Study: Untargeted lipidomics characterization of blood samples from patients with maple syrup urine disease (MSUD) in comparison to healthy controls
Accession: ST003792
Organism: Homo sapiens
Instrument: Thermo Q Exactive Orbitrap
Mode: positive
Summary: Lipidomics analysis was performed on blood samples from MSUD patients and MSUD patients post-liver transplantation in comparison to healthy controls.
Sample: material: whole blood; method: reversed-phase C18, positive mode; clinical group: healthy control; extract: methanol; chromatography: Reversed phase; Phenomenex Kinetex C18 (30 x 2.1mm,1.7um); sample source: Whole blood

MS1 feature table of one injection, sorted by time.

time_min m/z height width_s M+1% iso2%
0.20 331.0449 4.3e7 4 - -
0.20 613.1593 8.6e6 4 - -
0.20 350.0153 8.5e6 4 - -
0.20 308.0912 5.4e6 5 - -
0.20 349.0546 5.3e6 4 - -
0.20 349.0178 5.1e6 4 - -
0.20 346.0097 1.8e6 4 - -
0.22 353.0252 1.3e7 5 - -
0.22 132.0770 1.0e7 4 - -
0.22 375.0064 5.6e6 4 - -
0.22 369.0013 3.9e6 5 - -
0.22 359.0319 3.3e6 4 - -
0.22 147.0767 2.0e6 4 - -
0.22 355.0215 1.8e6 4 - -
0.22 371.0369 1.4e6 5 - -
0.22 137.0460 1.4e6 5 - -
0.22 387.0108 1.1e6 5 - -
0.22 156.0771 7.7e5 5 - -
0.22 371.9974 7.3e5 4 - -
0.22 188.0710 6.8e5 5 - -
0.22 386.9742 5.5e5 4 - -
0.22 387.9714 5.4e5 4 - -
0.22 635.1422 5.1e5 4 - -
0.24 162.1128 2.9e7 4 - -
0.24 144.1021 2.1e7 4 - -
0.24 241.1551 1.5e7 4 - -
0.24 160.1336 8.4e6 4 - -
0.24 204.1235 7.0e6 4 - -
0.24 146.1179 5.6e6 4 - -
0.24 218.1392 5.2e6 4 - -
0.24 170.0330 2.6e6 4 - -
0.24 132.1022 1.8e6 6 - -
0.24 396.9880 1.5e6 6 - -
0.24 207.0148 1.1e6 4 - -
0.24 140.0685 1.1e6 6 - -
0.24 201.9341 9.8e5 5 - -
0.26 182.0581 9.2e6 5 7 -
0.26 156.0424 8.2e6 5 - -
0.26 276.9022 2.4e6 5 - -
0.26 166.9510 2.1e6 6 - -
